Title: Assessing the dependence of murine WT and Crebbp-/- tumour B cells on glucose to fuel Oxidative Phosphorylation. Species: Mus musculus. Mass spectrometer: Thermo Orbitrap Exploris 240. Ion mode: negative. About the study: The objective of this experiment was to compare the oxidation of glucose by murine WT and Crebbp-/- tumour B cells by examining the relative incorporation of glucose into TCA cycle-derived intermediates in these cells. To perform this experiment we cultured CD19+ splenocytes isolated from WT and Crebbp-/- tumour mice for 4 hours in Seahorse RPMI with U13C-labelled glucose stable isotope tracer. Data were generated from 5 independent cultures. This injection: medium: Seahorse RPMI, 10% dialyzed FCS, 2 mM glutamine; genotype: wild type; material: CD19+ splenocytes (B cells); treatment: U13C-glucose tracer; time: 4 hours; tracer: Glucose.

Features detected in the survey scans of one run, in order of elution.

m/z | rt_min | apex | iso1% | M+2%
205.035 | 10.79 | 4.6e4 | - | -
405.882 | 10.79 | 3.4e4 | - | -
461.160 | 10.81 | 3.6e4 | - | -
117.929 | 10.82 | 2.6e5 | - | -
273.883 | 10.85 | 1.5e5 | - | -
350.860 | 10.85 | 1.3e5 | - | -
98.967 | 10.87 | 1.1e5 | - | -
252.924 | 10.89 | 6.1e5 | - | -
139.007 | 10.89 | 3.3e5 | - | -
312.891 | 10.89 | 2.6e5 | - | -
348.912 | 10.89 | 1.2e5 | - | -
325.184 | 10.89 | 6.5e4 | - | -
331.901 | 10.89 | 4.7e4 | - | -
294.880 | 10.89 | 4.3e4 | - | -
149.009 | 10.90 | 8.5e4 | - | -
116.929 | 10.92 | 6.3e5 | - | -
117.929 | 10.95 | 2.2e5 | - | -
114.934 | 10.95 | 1.1e5 | - | -
422.088 | 10.95 | 4.7e4 | - | -
165.019 | 10.98 | 1.3e5 | - | -
175.947 | 10.98 | 4.8e4 | - | -
173.009 | 11.01 | 1.1e5 | - | -
339.200 | 11.01 | 3.8e4 | - | -
294.993 | 11.03 | 5.7e4 | - | -
313.891 | 11.03 | 4.8e4 | - | -
117.929 | 11.05 | 5.0e5 | - | -
192.911 | 11.05 | 4.1e5 | - | -
273.883 | 11.05 | 2.7e5 | - | -
350.860 | 11.05 | 2.1e5 | - | -
114.934 | 11.05 | 2.0e5 | - | -
196.903 | 11.05 | 1.8e5 | - | -
196.904 | 11.05 | 1.4e5 | - | -
196.910 | 11.05 | 1.1e5 | - | -
118.918 | 11.05 | 8.8e4 | - | -
316.888 | 11.05 | 6.2e4 | - | -
260.892 | 11.08 | 8.6e4 | - | -
196.929 | 11.09 | 9.2e4 | - | -
236.911 | 11.09 | 4.0e4 | - | -
96.971 | 11.09 | 3.8e4 | - | -
166.058 | 11.09 | 3.3e4 | - | -
312.972 | 11.11 | 6.4e4 | - | -
248.023 | 11.11 | 3.3e4 | - | -
192.911 | 11.13 | 3.5e5 | - | -
117.929 | 11.13 | 3.1e5 | - | -
273.883 | 11.13 | 2.6e5 | - | -
350.860 | 11.13 | 2.2e5 | - | -
196.903 | 11.13 | 1.6e5 | - | -
114.934 | 11.13 | 1.4e5 | - | -
585.047 | 11.16 | 8.6e4 | - | -
345.009 | 11.17 | 3.3e4 | - | -
117.929 | 11.19 | 3.7e5 | - | -
192.911 | 11.19 | 2.3e5 | - | -
273.883 | 11.19 | 1.7e5 | - | -
114.934 | 11.19 | 1.7e5 | - | -
294.868 | 11.24 | 4.8e4 | - | -
449.998 | 11.27 | 6.9e4 | - | -
165.058 | 11.29 | 9.2e4 | - | -
117.929 | 11.30 | 2.7e5 | - | -
273.883 | 11.30 | 1.2e5 | - | -
114.934 | 11.30 | 1.1e5 | - | -
229.072 | 11.32 | 3.3e4 | - | -
307.995 | 11.35 | 9.8e4 | - | -
224.093 | 11.35 | 3.3e4 | - | -
147.030 | 11.37 | 8.8e4 | - | -
162.960 | 11.37 | 4.6e4 | - | -
386.035 | 11.37 | 3.9e4 | - | -
158.944 | 11.38 | 1.3e5 | - | -
236.921 | 11.38 | 4.1e4 | - | -
196.036 | 11.38 | 3.4e4 | - | -
117.929 | 11.42 | 5.9e5 | - | -
192.911 | 11.42 | 3.6e5 | - | -
114.934 | 11.42 | 2.9e5 | - | -
273.883 | 11.42 | 2.2e5 | - | -
196.903 | 11.42 | 1.6e5 | - | -
350.860 | 11.42 | 1.5e5 | - | -
196.910 | 11.42 | 1.1e5 | - | -
118.918 | 11.42 | 8.9e4 | - | -
196.904 | 11.42 | 8.4e4 | - | -
193.026 | 11.45 | 2.9e5 | - | -
194.030 | 11.45 | 1.4e5 | - | -
195.033 | 11.45 | 1.1e5 | - | -
541.127 | 11.45 | 3.5e4 | - | -
111.009 | 11.48 | 1.0e5 | - | -
411.090 | 11.50 | 5.2e4 | - | -
136.950 | 11.50 | 4.2e4 | - | -
140.072 | 11.55 | 6.1e4 | - | -
192.911 | 11.56 | 2.3e5 | - | -
273.883 | 11.56 | 1.6e5 | - | -
196.903 | 11.56 | 1.2e5 | - | -
350.860 | 11.56 | 1.1e5 | - | -
172.958 | 11.61 | 6.5e5 | - | -
192.920 | 11.61 | 1.4e5 | - | -
258.891 | 11.61 | 6.9e4 | - | -
176.942 | 11.64 | 8.0e4 | - | -
276.932 | 11.69 | 3.5e4 | - | -
243.087 | 11.71 | 4.1e4 | - | -
185.046 | 11.77 | 4.2e4 | - | -
230.904 | 11.77 | 3.3e4 | - | -
209.009 | 11.79 | 4.5e4 | - | -
227.092 | 11.79 | 4.0e4 | - | -
